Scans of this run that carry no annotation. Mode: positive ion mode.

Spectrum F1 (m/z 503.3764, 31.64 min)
strong (>30%): 435.1968 459.1142 485.2709 486.2246 487.1466
medium (5-30%): 193.1214 248.1780 345.2780 372.2644 406.2849 418.0512 443.3303 443.9766 445.3742 457.4908 460.1213 461.2470 488.3968

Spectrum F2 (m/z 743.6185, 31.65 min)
strong (>30%): 697.4213 725.3569 726.8802
medium (5-30%): 347.0815 371.4028 484.0676 493.3955 540.0769 581.3745 583.3325 616.5999 655.9117 670.9724 683.3625 698.3612 700.2047 724.8528 726.1387

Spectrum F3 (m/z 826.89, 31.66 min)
strong (>30%): 258.0449 303.8991 324.2342 484.0680 493.9737 496.2375 582.3893 639.3835 683.4570 758.6151 771.3352 780.7545 783.3339 794.6023 798.4055 808.7227
medium (5-30%): 477.4833 809.3031

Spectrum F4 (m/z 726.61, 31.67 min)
strong (>30%): 321.1157 430.7878 431.9193 446.4013 598.1889 599.3336 610.2644 680.4475 681.9438 682.5328
medium (5-30%): 353.3267 449.2862 473.2421 486.1903 543.2332 669.1046 679.7396 698.4441

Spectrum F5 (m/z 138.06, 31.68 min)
strong (>30%): 109.9902
medium (5-30%): 84.9393 96.0028 110.9119 117.9196 120.0624 128.9512
weak (<5%): 67.9704

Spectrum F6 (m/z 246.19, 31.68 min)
strong (>30%): 204.1665 218.1171 228.0984 229.0659
medium (5-30%): 186.1283 187.0853 188.1338 189.0064 200.2578 201.1238 202.1165 203.1553 205.2155 217.1275 219.1501 229.9751 231.2114 237.8442

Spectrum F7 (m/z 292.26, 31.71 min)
strong (>30%): 219.1208
medium (5-30%): 249.1711 250.9115 274.1705 275.1416
weak (<5%): 182.9710 196.0615 206.2473 218.0671 221.0300 222.1627 232.0362 234.1012 246.0808 248.1345 250.1068 261.0927 264.0894

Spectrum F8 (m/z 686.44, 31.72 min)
strong (>30%): 256.1603 305.2550 331.0895 376.3165 419.0083 447.3849 555.5723 587.2007 601.4076 618.0130 626.3499 642.2469 643.2214 650.1985 668.3815 669.1183 678.0002
medium (5-30%): 634.9191

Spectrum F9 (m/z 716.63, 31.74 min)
strong (>30%): 437.4061 672.8524 698.3446
medium (5-30%): 384.0814 411.8378 519.3442 588.3156 589.4067 590.1965 614.3375 621.2438 635.0633 644.4124 669.8330 671.0103 672.2432 680.5007 699.3088

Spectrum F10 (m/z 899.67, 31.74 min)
strong (>30%): 899.6749
medium (5-30%): 500.7654 505.2467 520.7709 621.0568 641.8373 827.1905 836.2239 837.4016 855.3470 881.6640
weak (<5%): 497.9665 515.2594 550.1496 607.3166 615.3087 756.9110 852.4162

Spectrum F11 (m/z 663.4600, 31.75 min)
strong (>30%): 551.1815 607.2330
medium (5-30%): 315.2122 495.3236 508.1454 511.2214 559.1812 583.1700 589.2897 591.3198 601.2627 606.7069 645.3173
weak (<5%): 302.2269 330.1102 429.3809 529.2764 636.2467

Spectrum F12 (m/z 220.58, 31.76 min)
strong (>30%): 202.1224 203.0654 204.0406
medium (5-30%): 124.0649 149.0487 150.1545 160.0960 161.1595 162.0771 163.1100 175.0783 176.1423 177.0635 178.0842 178.9625 189.8416 192.2391 193.1181

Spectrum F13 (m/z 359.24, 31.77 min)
strong (>30%): 315.0385 341.1285 342.0777
medium (5-30%): 258.0697 275.2166 282.0198 299.1544 300.2393 301.1284 313.3261 314.1392 316.1972 316.9981 329.1013 331.1847 332.2749 340.2159 343.2773

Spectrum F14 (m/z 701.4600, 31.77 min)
strong (>30%): 302.0072 348.2407 447.3080 513.6710 517.1403 573.7546 629.4476 633.0857 638.1879 657.1646 658.1141 665.4558 683.3323 691.6536
medium (5-30%): 359.2215 450.2493 516.1158 581.0056

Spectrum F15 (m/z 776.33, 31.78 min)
strong (>30%): 248.2007 283.8792 316.0330 348.1771 393.1794 404.3979 413.1127 415.1404 452.4852 459.1469 484.1253 527.0032 657.1355 691.2156 708.2190 717.6275 732.9221 758.4105

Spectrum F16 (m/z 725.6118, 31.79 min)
strong (>30%): 431.0207 449.2476 473.2695
medium (5-30%): 375.1942 381.9199 431.9908 472.1436 489.2192 497.1841 530.9730 597.6935 639.3951 653.2448 665.4628 667.5393 680.7959 682.1654 707.5174

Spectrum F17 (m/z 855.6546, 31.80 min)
strong (>30%): 392.0803 442.3315 462.5649 569.2411 590.4638 697.4954 708.7916 786.3290
medium (5-30%): 290.3312 385.2440 474.0268 481.9756 525.2486 541.3601 605.2337 718.5962 808.7435 811.8266

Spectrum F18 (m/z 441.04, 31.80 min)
strong (>30%): 369.2119 396.1823 422.2393 423.2238
medium (5-30%): 275.1690 295.0274 373.2476 381.1748 382.2363 394.1928 395.2441 397.2319 398.0229 405.2624 411.0360 412.2024 413.3252 424.2675

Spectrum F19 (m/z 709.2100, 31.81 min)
strong (>30%): 651.4705 663.2026 664.1543 665.4523 691.3864
medium (5-30%): 215.2535 291.2451 352.9405 471.2156 495.9076 505.0784 526.8030 582.6358 620.4024 633.2061 647.2732 652.7255 690.5319

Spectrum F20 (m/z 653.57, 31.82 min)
strong (>30%): 320.1491 340.2724 386.3118 400.8650 576.0507 585.6859 593.5259 623.7578 635.2868 636.1276
medium (5-30%): 299.0943 331.0724 348.8797 383.3236 422.1007 516.9138 542.1434 585.0412

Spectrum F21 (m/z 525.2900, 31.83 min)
strong (>30%): 457.0755 497.3540 507.3051 508.2958
medium (5-30%): 385.0139 388.4138 392.9227 398.4173 440.3523 441.1698 452.2193 458.0409 462.3565 463.2871 465.3782 466.0510 481.1056 510.9244

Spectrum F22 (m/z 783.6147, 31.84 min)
strong (>30%): 365.3025 398.2249 403.3865 435.9806 475.2323 479.1805 499.3830 501.1873 549.1519 579.4044 615.0842 651.6666 724.3573 725.1835 737.3743 747.0627 747.9024 765.2264

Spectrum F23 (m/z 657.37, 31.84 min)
strong (>30%): 265.8824 337.1807 377.2264 402.4956 435.3613 453.2900 474.3549 555.8130 571.3180 587.4344 589.7150 611.1500 613.8047 615.5502 629.2829 638.8148 639.5131 640.3299

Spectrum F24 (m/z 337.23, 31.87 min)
strong (>30%): 319.2663 320.2693
medium (5-30%): 196.8847 213.9852 223.0854 251.1419 272.9817 276.1544 277.1044 279.1729 281.0991 291.0769 293.0693 294.0414 295.1990 296.3073 309.2168 310.1660

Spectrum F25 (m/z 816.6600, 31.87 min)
strong (>30%): 388.3088 684.8953 758.3966 772.1018 774.4497
medium (5-30%): 316.3207 432.3325 442.0911 447.4018 493.1804 516.1533 519.0923 689.3909 694.0439 700.3027 747.5904 748.6608 756.6350

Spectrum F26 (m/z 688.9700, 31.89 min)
strong (>30%): 543.2091 561.0460 616.3688 628.2318 630.3955 644.2466 670.5179 671.2543
medium (5-30%): 364.1489 366.8564 383.1465 447.2149 519.2829 546.1523 621.0246 629.4177 653.6553 657.1033

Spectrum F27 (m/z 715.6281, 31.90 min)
strong (>30%): 476.1832 553.3024 616.4286 627.2692 643.0495 657.6072 672.4501 697.6295 699.1537
medium (5-30%): 451.0696 453.2399 484.0549 543.2286 603.5536 614.4845 671.1083 684.3712 698.4908

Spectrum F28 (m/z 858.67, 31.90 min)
strong (>30%): 812.4497 816.4948
medium (5-30%): 368.0555 375.1539 387.9243 394.3172 455.1259 473.2358 521.0704 546.2881 565.1763 704.2351 726.4952 755.0352 799.4540 814.6153 839.7617 840.5991

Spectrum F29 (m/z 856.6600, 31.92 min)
strong (>30%): 369.8202 391.3297 502.4124 618.9970 680.2869 682.5089 710.3943 763.8032 838.2410 847.2401
medium (5-30%): 338.3782 435.0438 438.2068 454.2890 455.2136 656.3687 677.3637 797.5372

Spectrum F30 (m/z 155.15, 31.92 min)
strong (>30%): 72.9473 113.9428
medium (5-30%): 109.0013 112.0802 112.9759
weak (<5%): 69.8977 92.9943 97.0743 127.0798

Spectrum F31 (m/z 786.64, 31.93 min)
strong (>30%): 450.3422 614.8167 663.2987 684.3469 715.4131 768.3546
medium (5-30%): 300.0688 392.2824 490.2615 607.2269 642.3465 650.7411 653.5180 666.4027 685.2983 723.1190 727.8264 750.9917

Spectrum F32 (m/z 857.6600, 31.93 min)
strong (>30%): 463.3849 725.5224 729.3572 748.9860 755.6639 803.0938 811.0229 813.4608
medium (5-30%): 459.3857 460.1134 504.3966 538.9393 569.6556 585.2851 601.3373 720.7161 756.2481 815.1180

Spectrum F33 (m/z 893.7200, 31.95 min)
strong (>30%): 329.0842 396.8952 404.2341 460.1373 519.3683 618.4170 633.1792 776.1149 847.3165 849.4718 851.6530 863.7034 873.1050
medium (5-30%): 499.3343 644.1996 677.2123 857.3628 865.4515

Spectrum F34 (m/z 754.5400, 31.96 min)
strong (>30%): 695.3059
medium (5-30%): 264.2072 380.3945 385.3076 401.2661 431.0089 448.3458 503.1522 517.3632 549.6481 673.4076 691.6553 694.1084 704.3029 727.5922 736.3307
weak (<5%): 458.9591 617.9149

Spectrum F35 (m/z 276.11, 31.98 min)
strong (>30%): 217.0253 230.2023 258.1461
medium (5-30%): 161.0414 161.9946 177.1611 190.0701 202.1669 216.1406 218.0645 220.1180 231.1822 233.2814 234.1386 248.0545 257.2497 259.1990 260.2388

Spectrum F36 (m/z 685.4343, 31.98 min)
strong (>30%): 525.2900 557.3231 583.4272 616.8345 621.5032 626.4883 639.2386 639.8921 667.2709 668.3831
medium (5-30%): 271.0947 295.1087 361.4142 453.3041 596.4107 622.0541 641.3996 642.2156

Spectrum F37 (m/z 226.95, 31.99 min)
strong (>30%): 158.8312
medium (5-30%): 167.0845 184.1615 185.0351 199.0668 208.1713 209.1163 212.1185
weak (<5%): 141.9245 158.0004 166.1922 183.0177 186.1301 197.1416 200.2190 210.2171 211.1331 218.1257

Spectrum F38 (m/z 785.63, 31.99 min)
strong (>30%): 383.0842 495.4162 519.2836 597.1467 645.3306 648.6479 724.9252 731.0713 738.8715 757.2441 767.4471
medium (5-30%): 269.8529 364.1465 451.3043 603.5688 665.4996 674.5079 700.3877

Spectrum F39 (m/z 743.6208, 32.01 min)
strong (>30%): 515.1976 550.4503 681.6238 684.4339 700.6268 725.4005 726.5615
medium (5-30%): 355.3944 360.2016 453.1941 457.3499 484.5340 486.3624 552.1969 622.3651 686.5511 696.8380 716.0738

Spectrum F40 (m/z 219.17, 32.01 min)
strong (>30%): 203.1298
medium (5-30%): 174.1357 176.0515 178.1430 189.1982 191.1227 201.1243 202.0044
weak (<5%): 133.0315 146.9339 160.9412 162.1437 163.0979 176.9829 179.0881 192.1474

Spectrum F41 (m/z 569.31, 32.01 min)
strong (>30%): 551.4002
medium (5-30%): 319.3865 349.2512 391.1532 407.4087 455.4225 470.3683 481.5633 501.4749 509.1621 522.8044 523.4973 524.1864 525.0579 525.7390 538.1246 541.8477 552.5005

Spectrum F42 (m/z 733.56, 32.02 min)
strong (>30%): 285.2833 362.9518 399.0575 425.1832 446.3622 501.0289 523.4839 569.7657 572.4294 615.4810 617.4139 638.3055 641.7419 647.9846 665.5458 673.3794 686.5019 699.4707

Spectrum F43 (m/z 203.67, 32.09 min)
strong (>30%): 161.0473 161.9876 163.1395 177.2110 185.8343
medium (5-30%): 81.9167 148.1133 163.9547 171.7961 176.1917 185.1216 187.1428
weak (<5%): 126.0833

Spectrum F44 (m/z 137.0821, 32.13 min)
strong (>30%): 94.9227
medium (5-30%): 96.0669 108.9760 110.0556 119.9376
weak (<5%): 93.0574

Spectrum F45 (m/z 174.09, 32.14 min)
strong (>30%): 133.0143
medium (5-30%): 147.0946
weak (<5%): 146.1655 149.0857

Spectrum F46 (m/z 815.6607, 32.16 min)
strong (>30%): 665.0292 683.4217 757.6871 771.7441 773.5504 799.4182
medium (5-30%): 651.9562

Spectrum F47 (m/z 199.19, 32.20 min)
strong (>30%): 113.9666 121.9787 125.8728 131.0509 143.0528 155.0735 157.0060 158.0788 171.0134 181.0162
medium (5-30%): 80.9914 82.0967 83.1134 94.9964 99.9634 107.9409 111.0541 146.0059

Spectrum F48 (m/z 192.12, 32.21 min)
strong (>30%): 109.8677 149.9628 150.9892 152.0317 165.1253 175.0009
medium (5-30%): 60.0642 137.0355 147.0965 149.0431 164.0299 173.9245
weak (<5%): 94.0075 109.1402 118.9892 123.8792 130.8730 138.0655

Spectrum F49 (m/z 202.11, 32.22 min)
strong (>30%): 161.0438
medium (5-30%): 120.0154 159.2019 160.1488 162.1362 174.1639 175.0274 187.1401
weak (<5%): 133.9712 143.0139 144.9124 149.1765 184.1159 185.0747

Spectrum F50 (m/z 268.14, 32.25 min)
strong (>30%): 212.0924
medium (5-30%): 228.0066 241.1095 251.1797
weak (<5%): 134.1622 136.0736 148.0916 155.1020 156.1430 183.0943 187.0866 190.0867 199.9600 223.9050 225.0343 225.8218 227.1703 250.2223

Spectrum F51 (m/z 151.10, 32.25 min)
strong (>30%): 108.9428 110.0005 110.9719 124.0141 134.0990
medium (5-30%): 67.0728 83.9454 84.9172 94.9384 107.1052 123.0835 133.0566
weak (<5%): 80.8995 98.1301 108.0741 112.9824

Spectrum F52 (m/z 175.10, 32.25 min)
strong (>30%): 132.9577 133.9790 135.0497 147.0178 147.9612
medium (5-30%): 95.9935 106.9238 131.0406 156.8035 157.9461 160.0031
weak (<5%): 93.0612 95.0080 119.0025 119.9917 132.0540 142.1651 146.0664

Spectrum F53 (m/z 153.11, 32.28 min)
strong (>30%): 110.9848 112.0212 126.0381 135.9326
medium (5-30%): 96.9603 106.8474 109.8883 124.0419 124.9853 135.0552
weak (<5%): 71.8950 84.9725 92.9389 94.9953 96.0612 99.0067 109.1459

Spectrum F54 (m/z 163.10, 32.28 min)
strong (>30%): 106.8609 121.0659 121.9754 134.9959 135.8996 145.0906
medium (5-30%): 80.9009 95.0105 104.0801 104.8948 117.0163 123.1438 146.1240 147.8591
weak (<5%): 55.0713 107.9424 111.0412

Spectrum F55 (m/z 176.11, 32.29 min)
strong (>30%): 81.8829 135.0323 135.9601 148.9462
medium (5-30%): 95.0367 107.1165 117.9123 134.1194 148.0372 158.0364 158.9746 160.9999
weak (<5%): 113.9554 119.9532 146.9633

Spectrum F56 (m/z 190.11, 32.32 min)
strong (>30%): 148.1207 148.9495 150.0553 161.9846 162.9917 172.9483
medium (5-30%): 106.8447 108.8910 110.1375 119.1485 135.8875 144.0443 147.1771 172.1553 175.0720
weak (<5%): 124.1191 134.0381 153.9562

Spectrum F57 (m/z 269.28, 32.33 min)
strong (>30%): 212.1105 213.1738 251.1024
medium (5-30%): 82.9646 111.0720 128.9067 147.0877 178.9091 187.1003 215.0214 223.0618 226.2790 227.0422 229.2506 241.2812 241.9995 252.0546 253.1203

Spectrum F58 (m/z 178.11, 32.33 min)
strong (>30%): 136.0430 136.9323 161.1029
medium (5-30%): 68.9116 95.9388 110.0179 111.0332 122.0220 123.0396 125.0477 135.0577 138.1314 150.0920 151.1336 163.1297
weak (<5%): 93.9984 108.9702 124.0862

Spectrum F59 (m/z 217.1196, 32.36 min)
strong (>30%): 173.1003 174.9944 176.1059 188.9644 189.9924 199.1544
medium (5-30%): 123.0325 134.9688 143.1035 147.1624 156.0860 161.0292 170.9620 174.1624 177.0130 199.9997 202.1978
weak (<5%): 160.0001

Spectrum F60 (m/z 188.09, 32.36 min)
strong (>30%): 133.9928 146.0422 146.9374 148.1038 159.9577 160.9295 170.1131 173.0746
medium (5-30%): 96.0872 112.0290 120.0990 121.8934 128.0480 158.9643
weak (<5%): 95.0283 131.8333 171.0000 172.0000

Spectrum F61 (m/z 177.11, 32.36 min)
strong (>30%): 121.0157 134.9989 136.1213 137.1008 149.1607
medium (5-30%): 81.9862 83.0003 92.9973 94.9626 107.1173 119.1102 123.1552 131.0825 133.0711 150.0291 159.0777 159.9065 162.0139

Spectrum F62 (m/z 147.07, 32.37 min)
strong (>30%): 105.9384 118.9699 120.0747
medium (5-30%): 91.0971 104.9787 107.0884 118.0908 129.0831 131.0836 132.0342 137.0867
weak (<5%): 129.9232

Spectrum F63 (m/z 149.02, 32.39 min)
strong (>30%): 106.9723 120.9401 121.9967 132.0036
medium (5-30%): 66.9927 81.0261 93.1293 107.9155 130.9224 132.8934 133.9222

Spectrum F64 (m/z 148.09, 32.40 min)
strong (>30%): 106.8878 119.9955 120.9264
medium (5-30%): 78.9948 80.0383 94.0648 96.0855 104.9245 105.8942 108.1213 125.0380 130.9960 133.1205
weak (<5%): 74.0785 115.9589 122.0564

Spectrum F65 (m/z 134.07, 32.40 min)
strong (>30%): 93.0159 106.0439 106.8960 116.8450
medium (5-30%): 80.0669 93.9510 118.9449
weak (<5%): 55.0255 90.9517 117.9641

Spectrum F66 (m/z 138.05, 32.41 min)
strong (>30%): 96.0490 97.0188 109.9949 110.9831 121.0226
medium (5-30%): 56.0108 69.0999 69.9718 81.0520 84.8910 94.1294 109.0695 119.9931 123.1091
weak (<5%): 83.9150 92.9777

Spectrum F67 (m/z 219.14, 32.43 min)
strong (>30%): 136.9506 174.0194 176.0092 177.0735 178.1101 191.1791 201.2034 202.1624 203.0821
medium (5-30%): 112.0367 135.0661 136.0691 149.1400 150.1936 163.1749 173.1464 175.1715 204.0508

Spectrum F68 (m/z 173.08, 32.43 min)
strong (>30%): 131.0713 132.1577 145.0742 146.0158
medium (5-30%): 80.9272 112.8970 117.1093 130.0035 132.9133 143.1213 155.0645 156.1250 158.1042
weak (<5%): 106.0378 126.0009

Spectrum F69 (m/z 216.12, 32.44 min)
strong (>30%): 176.0254 187.9265 189.0487 199.0544 201.1699
medium (5-30%): 132.9823 134.1511 136.0646 137.1383 140.0369 145.8826 159.0482 160.8712 166.1011 173.1643 173.9593 174.9945 197.7686

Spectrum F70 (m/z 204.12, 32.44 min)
strong (>30%): 146.9545 162.0306 163.1166 175.0918 176.0565 177.1061 186.0374 187.1531 189.2144
medium (5-30%): 110.1075 113.8977 122.0479 126.0051 145.0038 150.0693 161.1526 164.0232 174.1352

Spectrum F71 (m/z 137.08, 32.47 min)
strong (>30%): 94.9581
medium (5-30%): 81.0356 95.9630 108.9451 109.9791 120.0205
weak (<5%): 67.9504 108.0690

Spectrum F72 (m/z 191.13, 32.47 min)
strong (>30%): 135.1683 148.1300 148.9930 150.0193 151.0129 163.0144 173.0138 174.0615
medium (5-30%): 95.0511 107.0803 124.1353 131.1259 135.9286 138.1201 145.0720 146.9900 162.0693 164.1573

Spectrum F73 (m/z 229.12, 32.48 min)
strong (>30%): 148.9632 172.9413 187.0094 188.0787 201.0630 202.0781 211.0898
medium (5-30%): 128.9148 146.9961 159.1520 160.9620 168.9631 174.9804 182.9780 189.2060 190.0522 212.1223 214.1705

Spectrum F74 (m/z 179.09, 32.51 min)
strong (>30%): 137.0567 150.9751 160.9792
medium (5-30%): 107.0856 108.9126 122.9910 134.1306 136.1708 138.0514 149.0236 164.2106
weak (<5%): 56.9650 97.9409 110.0826 111.0456 134.8769 151.9576 163.0797

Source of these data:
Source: Spheciospongia vesparium
MS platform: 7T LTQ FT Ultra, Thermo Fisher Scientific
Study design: Dissolved organic matter in reef seawater was profiled to test how sponge metabolism changes its composition. Seawater entering (inhalant) and exiting (exhalent) two Caribbean sponge species was compared with off reef seawater.
Sample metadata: method: reverse phase LC, positive ESI, FT-ICR; treatment: exhalent seawater; setting: near-shore hard bottom reef; material: seawater dissolved organic matter extract
Dataset: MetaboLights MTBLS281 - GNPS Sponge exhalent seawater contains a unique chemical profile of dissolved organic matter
